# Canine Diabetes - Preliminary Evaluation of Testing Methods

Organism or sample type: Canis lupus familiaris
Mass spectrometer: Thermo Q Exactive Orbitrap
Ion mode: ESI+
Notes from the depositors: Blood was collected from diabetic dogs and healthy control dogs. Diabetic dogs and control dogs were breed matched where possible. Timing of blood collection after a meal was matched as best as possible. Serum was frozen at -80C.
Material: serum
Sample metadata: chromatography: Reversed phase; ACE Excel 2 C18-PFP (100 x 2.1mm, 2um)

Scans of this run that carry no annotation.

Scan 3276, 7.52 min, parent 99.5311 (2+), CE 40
main peaks: [56.9651 / 76.5150 / 67.5100 / 87.0040 / 88.0233 / 85.5203 / 79.0177]
other peaks: [113.9634 / 131.9740 / 80.7338 / 83.0126 / 115.9146 / 56.3652 / 195.6274 / 102.5284 / 114.0310]

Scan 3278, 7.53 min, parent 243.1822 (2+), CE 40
main peaks: [102.0911 / 193.1381 / 202.1075 / 81.0701 / 123.1165 / 84.0808 / 57.0702 / 85.0649]
other peaks: [145.0491 / 62.0602 / 345.2372 / 67.0543 / 243.1837 / 292.6799 / 222.3296 / 250.3342 / 111.5747 / 165.5255]

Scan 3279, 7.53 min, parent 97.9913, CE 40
main peaks: [87.0040 / 96.0096 / 56.9651 / 56.0497]
other peaks: [72.9373 / 90.9478 / 86.0059 / 57.0451]

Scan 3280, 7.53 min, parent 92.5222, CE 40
main peaks: [60.9581 / 69.5064 / 78.5118]
other peaks: [90.0195 / 81.0141 / 67.5098 / 58.6298 / 63.2033 / 61.5777]

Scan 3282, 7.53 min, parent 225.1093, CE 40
main peaks: [84.9597 / 113.9635 / 131.9741 / 225.1081]
other peaks: [135.8629 / 105.9747 / 60.0703]

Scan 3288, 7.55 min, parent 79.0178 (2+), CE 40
main peaks: [56.9651 / 76.5151 / 67.5100]
other peaks: [85.5206 / 60.0447 / 74.9757]

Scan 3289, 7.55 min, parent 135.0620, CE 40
main peaks: [56.9651 / 112.0473 / 135.0659 / 73.0651 / 85.9941 / 50.0095 / 73.9871]

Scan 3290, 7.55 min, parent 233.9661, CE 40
main peaks: [84.9597 / 85.8471 / 94.2765 / 227.9536 / 131.3486 / 70.1992 / 65.9515]

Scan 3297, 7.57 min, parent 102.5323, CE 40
main peaks: [56.9651 / 88.0231 / 79.0179]
other peaks: [97.0285 / 70.0127 / 61.0398]

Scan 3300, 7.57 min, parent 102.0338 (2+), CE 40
main peaks: [56.9651 / 76.5153 / 67.5100 / 88.0232 / 79.0180]
other peaks: [85.5205 / 58.5049 / 97.0285 / 60.0448 / 70.0125 / 61.0402]

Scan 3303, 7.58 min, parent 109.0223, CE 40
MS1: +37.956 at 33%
main peaks: [87.0040 / 96.0095]
other peaks: [86.0065 / 77.9988 / 72.9372 / 90.9475 / 95.0117]

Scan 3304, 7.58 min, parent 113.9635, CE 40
main peaks: [71.0292 / 80.0343 / 91.0575]
other peaks: [72.9372 / 90.9480 / 91.0015 / 69.0702 / 108.9585 / 73.0470 / 60.9580 / 68.0496 / 89.0396 / 99.0061]

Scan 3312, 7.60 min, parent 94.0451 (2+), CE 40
main peaks: [71.0291 / 80.0344 / 59.5213]
other peaks: [68.5265 / 71.5297 / 80.5351 / 72.0280 / 82.5372 / 100.0242 / 118.0349 / 81.0331 / 62.0240 / 60.0217 / 89.0396 / 69.0269 / 50.5162 / 77.5319 / 60.5202 / 58.9981]

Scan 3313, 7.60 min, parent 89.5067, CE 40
main peaks: [56.9651]
other peaks: [79.0179 / 87.0040 / 72.0807]

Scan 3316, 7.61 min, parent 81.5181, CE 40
main peaks: [56.9651]
other peaks: [71.0293 / 79.0177]

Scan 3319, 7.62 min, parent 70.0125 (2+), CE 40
main peaks: [56.9651 / 76.5153 / 129.5871 / 67.5101 / 55.3374 / 54.2755 / 92.8307]

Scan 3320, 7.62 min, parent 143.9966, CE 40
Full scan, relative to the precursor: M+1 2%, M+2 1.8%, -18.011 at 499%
main peaks: [84.9597 / 122.0192 / 97.0078 / 56.9652 / 102.9702 / 79.0178 / 88.0232 / 121.9661]
other peaks: [120.9807 / 62.9293 / 120.0233 / 78.9971 / 99.0032 / 60.9867]

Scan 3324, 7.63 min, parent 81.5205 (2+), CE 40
main peaks: [56.9651 / 76.5152 / 67.5101]
other peaks: [85.5203 / 71.0294 / 103.0795 / 79.0180 / 68.5265]

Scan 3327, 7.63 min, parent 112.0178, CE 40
main peaks: [56.9651 / 97.0096 / 88.0229 / 77.0127 / 88.0043 / 89.0021]
other peaks: [98.0073 / 86.0180 / 97.0278 / 79.0180 / 70.0966 / 50.0191]

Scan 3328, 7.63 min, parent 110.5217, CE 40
main peaks: [87.0040 / 96.0094 / 56.9652]
other peaks: [88.0232 / 97.0096 / 72.9370 / 88.0040 / 90.9474 / 79.0177 / 108.9589 / 77.0127]

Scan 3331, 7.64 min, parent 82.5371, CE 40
main peaks: [56.9651 / 71.0290 / 80.0346 / 56.0500]

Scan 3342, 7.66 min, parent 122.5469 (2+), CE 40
main peaks: [88.0231 / 56.9650 / 79.0179 / 76.5150 / 67.5099]
other peaks: [58.5047 / 97.0285 / 70.0126 / 85.5206 / 88.5249 / 90.5259 / 99.5309 / 79.5197]

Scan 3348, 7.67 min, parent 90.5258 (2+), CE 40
main peaks: [56.9651 / 76.5151 / 67.5100]
other peaks: [88.0232 / 85.5206 / 58.5049 / 79.0180]

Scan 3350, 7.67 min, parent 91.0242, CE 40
main peaks: [56.9651 / 76.5152 / 67.5100]
other peaks: [88.0231 / 85.5206 / 79.0177 / 58.5049]

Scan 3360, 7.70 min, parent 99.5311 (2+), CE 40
main peaks: [56.9651 / 76.5151 / 87.0042 / 88.0229 / 67.5100 / 113.9636]
other peaks: [79.0179 / 85.5204 / 131.9740 / 86.0180 / 77.0129 / 58.5049 / 83.0126 / 97.0285 / 72.9372 / 151.3451 / 168.3775 / 159.5833 / 69.7475 / 74.6060 / 74.9754 / 93.2385]

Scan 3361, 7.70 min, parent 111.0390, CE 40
main peaks: [87.0040 / 56.9651 / 96.0094 / 88.0229 / 97.0096]
other peaks: [86.0180 / 88.0041 / 72.9371 / 79.0180 / 77.0126 / 74.9760 / 60.0446 / 97.0283 / 98.0072 / 88.0183 / 90.9474 / 108.9582]

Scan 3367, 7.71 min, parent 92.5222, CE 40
main peaks: [60.9580 / 78.5118 / 69.5064]
other peaks: [82.9592 / 87.8433]

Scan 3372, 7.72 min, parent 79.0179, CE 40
main peaks: [56.9651 / 76.5151 / 67.5100]
other peaks: [61.0398 / 60.0445 / 58.5048 / 59.8894]

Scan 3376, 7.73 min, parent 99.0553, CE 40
main peaks: [56.9651 / 87.0039 / 88.0232]
other peaks: [99.0554 / 79.0180 / 96.0095 / 58.9698]

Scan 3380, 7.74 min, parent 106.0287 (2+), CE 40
main peaks: [64.9548 / 80.5102 / 71.5049 / 92.0184 / 121.8969 / 50.5372]

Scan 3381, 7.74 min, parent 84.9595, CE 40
main peaks: [56.0497 / 56.9651 / 57.0703 / 57.0336]
other peaks: [84.9601]

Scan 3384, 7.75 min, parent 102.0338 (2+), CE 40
main peaks: [56.9651 / 76.5151 / 67.5101 / 88.0232 / 79.0178]
other peaks: [58.5049 / 85.5204 / 60.0446 / 97.0285 / 61.0398]

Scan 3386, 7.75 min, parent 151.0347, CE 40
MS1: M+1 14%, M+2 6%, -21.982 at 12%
main peaks: [122.0191 / 105.0032 / 91.0543 / 128.0198 / 100.0243 / 118.0353 / 99.0033 / 68.9522 / 123.0135 / 146.0293 / 97.0086 / 86.9928]
other peaks: [88.0045]

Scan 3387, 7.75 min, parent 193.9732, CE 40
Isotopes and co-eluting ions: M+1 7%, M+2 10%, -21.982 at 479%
main peaks: [135.0439 / 107.0492 / 59.0495]

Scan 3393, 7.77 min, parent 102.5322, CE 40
main peaks: [56.9651 / 88.0233 / 79.0179]
other peaks: [97.0284 / 61.0400 / 60.0447]

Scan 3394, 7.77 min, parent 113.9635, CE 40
main peaks: [71.0291 / 80.0344 / 91.0573]
other peaks: [72.9370 / 90.9477 / 62.0238 / 69.0701 / 73.0468 / 91.0011 / 108.9585 / 57.0338]

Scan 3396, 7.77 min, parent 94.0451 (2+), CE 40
main peaks: [71.0291 / 80.0344 / 59.5213 / 68.5265]
other peaks: [71.5298 / 72.0280 / 80.5350 / 82.5371 / 100.0244 / 118.0348 / 81.0332 / 62.0239 / 60.5203 / 60.0218 / 89.0396 / 50.5161 / 69.0269 / 77.0084]

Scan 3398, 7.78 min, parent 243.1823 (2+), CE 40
main peaks: [102.0912 / 123.1169 / 81.0699 / 302.1952 / 84.0808]
other peaks: [62.0602 / 316.0395 / 401.5169 / 239.8698 / 128.1067 / 78.7413 / 103.4141 / 239.6498 / 213.6064 / 59.9893]

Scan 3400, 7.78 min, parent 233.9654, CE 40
main peaks: [188.9249 / 222.0830 / 85.8345 / 104.4181 / 84.9597 / 54.4946]

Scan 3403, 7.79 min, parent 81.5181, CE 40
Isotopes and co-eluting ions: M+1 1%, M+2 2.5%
main peaks: [56.9651 / 67.5101 / 76.5150]
other peaks: [58.5048 / 51.7845]

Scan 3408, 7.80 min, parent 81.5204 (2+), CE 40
main peaks: [56.9651 / 76.5151 / 67.5101]
other peaks: [59.5213 / 85.5204 / 133.1698 / 149.8276 / 54.9081 / 51.4847 / 90.8318 / 83.4388 / 58.8757 / 51.7407 / 58.5046]

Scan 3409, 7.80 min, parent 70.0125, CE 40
main peaks: [56.9651]

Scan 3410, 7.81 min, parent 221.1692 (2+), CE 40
main peaks: [58.0654 / 102.0911 / 123.1169 / 81.0698 / 258.1696]
other peaks: [174.9841 / 84.0809 / 107.9994 / 167.6929 / 58.0014 / 83.8066 / 91.6835 / 120.9295 / 85.0638]

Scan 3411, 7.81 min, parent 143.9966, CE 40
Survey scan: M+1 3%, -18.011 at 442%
main peaks: [122.0191 / 84.9597 / 88.0232 / 56.9651 / 97.0077 / 79.0177 / 121.9662 / 102.9704 / 62.9292]
other peaks: [120.9809 / 120.0234 / 78.9968 / 97.0284 / 138.9914 / 99.0032 / 60.9868]

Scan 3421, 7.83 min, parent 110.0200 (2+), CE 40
main peaks: [87.0040 / 113.9634 / 96.0095 / 131.9740]
other peaks: [87.5057 / 72.9369 / 97.0096 / 77.9986 / 56.9651 / 88.0232 / 76.5151 / 98.5122 / 88.0040 / 90.9478 / 86.5056 / 85.5206 / 66.4907 / 79.0179 / 67.5100]

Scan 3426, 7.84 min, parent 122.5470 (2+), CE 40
main peaks: [88.0232 / 56.9651 / 79.0179 / 76.5151 / 67.5100]
other peaks: [58.5048 / 97.0285 / 70.0126 / 85.5204 / 88.5249 / 90.5259 / 99.5310 / 79.5198]

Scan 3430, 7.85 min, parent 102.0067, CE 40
main peaks: [56.9651 / 88.0233 / 79.0179]
other peaks: [60.0447 / 61.0400 / 97.0286 / 70.0129]

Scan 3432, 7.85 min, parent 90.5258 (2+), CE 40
main peaks: [56.9651 / 67.5100 / 76.5151 / 88.0228]
other peaks: [58.5049 / 79.0177 / 85.5204 / 172.8961 / 119.5925]

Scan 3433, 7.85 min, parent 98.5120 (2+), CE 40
main peaks: [87.0040 / 56.9651 / 113.9634 / 131.9742 / 76.5152 / 96.0095 / 79.0180 / 67.5100]
other peaks: [108.9584 / 72.9373 / 57.0453 / 85.5203 / 88.0232 / 90.9477 / 72.0445 / 87.5053 / 73.6880 / 113.4758 / 83.5991 / 113.4833 / 179.5909 / 109.1010]

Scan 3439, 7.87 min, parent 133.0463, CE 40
main peaks: [98.0072 / 89.0021 / 56.9651 / 117.9594 / 77.0127 / 86.0966]
other peaks: [86.0180 / 90.0008 / 107.0129 / 99.0059 / 118.9674 / 90.9477 / 52.0192 / 113.0457]

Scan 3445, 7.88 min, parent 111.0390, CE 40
main peaks: [87.0041 / 56.9652 / 96.0092 / 88.0232 / 97.0098]
other peaks: [77.0126 / 88.0040 / 98.0070 / 72.9370 / 79.0176 / 86.0179 / 77.9986 / 90.9474 / 89.0014 / 70.0125 / 108.9590 / 99.1070 / 60.0445]

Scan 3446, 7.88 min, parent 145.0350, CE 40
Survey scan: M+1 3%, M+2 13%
main peaks: [122.0191 / 97.0077 / 121.9661 / 84.9597]
other peaks: [62.9294 / 78.9969 / 102.9702 / 56.9650 / 99.0033 / 120.9809]

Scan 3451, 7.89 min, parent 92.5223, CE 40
main peaks: [60.9580 / 78.5117 / 69.5064]
other peaks: [52.5740 / 57.0692 / 50.3113 / 56.3072]

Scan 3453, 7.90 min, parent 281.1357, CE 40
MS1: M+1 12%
main peaks: [281.1360 / 92.0820 / 223.0954 / 140.0466 / 68.9492]

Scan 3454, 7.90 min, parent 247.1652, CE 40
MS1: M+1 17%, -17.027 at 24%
main peaks: [124.0873]
other peaks: [60.4027 / 197.1312 / 82.0570]

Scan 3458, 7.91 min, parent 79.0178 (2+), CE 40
main peaks: [56.9651 / 76.5152 / 67.5100]
other peaks: [60.0447 / 85.5203 / 88.0077 / 129.7065 / 89.5214 / 58.5380 / 81.3825 / 58.5412 / 71.7646 / 87.8722]

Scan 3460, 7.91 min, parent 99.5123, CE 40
main peaks: [56.9651 / 87.0041 / 88.0232]
other peaks: [96.0095 / 72.9373]

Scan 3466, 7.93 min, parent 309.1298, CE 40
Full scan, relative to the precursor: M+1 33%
main peaks: [229.1036 / 127.3997 / 68.0655 / 95.3583 / 84.6070 / 73.9594]

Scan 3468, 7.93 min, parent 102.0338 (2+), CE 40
main peaks: [56.9651 / 76.5151 / 67.5101 / 88.0232 / 79.0178]
other peaks: [58.5049 / 85.5205 / 60.0447 / 97.0286 / 61.0398]

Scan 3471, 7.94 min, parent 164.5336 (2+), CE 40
main peaks: [150.5227 / 141.5174 / 130.0099 / 127.5200 / 56.9651 / 148.0868]
other peaks: [121.0044 / 107.0603 / 141.0248 / 139.0155 / 117.9659 / 104.5171 / 136.5256 / 57.6900 / 276.6322 / 238.0450 / 119.0270 / 69.5006 / 268.1440 / 118.9628 / 115.7773 / 144.0541]

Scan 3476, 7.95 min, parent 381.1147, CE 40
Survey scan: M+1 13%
main peaks: [381.1140 / 78.6671 / 276.6805 / 79.3485 / 140.5330 / 197.8376 / 50.7445 / 52.0525 / 65.7154]

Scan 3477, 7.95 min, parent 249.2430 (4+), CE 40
main peaks: [140.1445 / 274.1482 / 815.0378 / 88.0393 / 790.0283 / 203.9383 / 144.9738 / 74.6118]

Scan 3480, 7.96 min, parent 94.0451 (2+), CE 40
main peaks: [71.0291 / 80.0344 / 59.5213 / 68.5265]
other peaks: [71.5297 / 80.5351 / 72.0280 / 82.5372 / 100.0242 / 118.0349 / 81.0331 / 50.5161 / 62.0239 / 60.0219 / 77.5318 / 91.5425 / 77.0084]
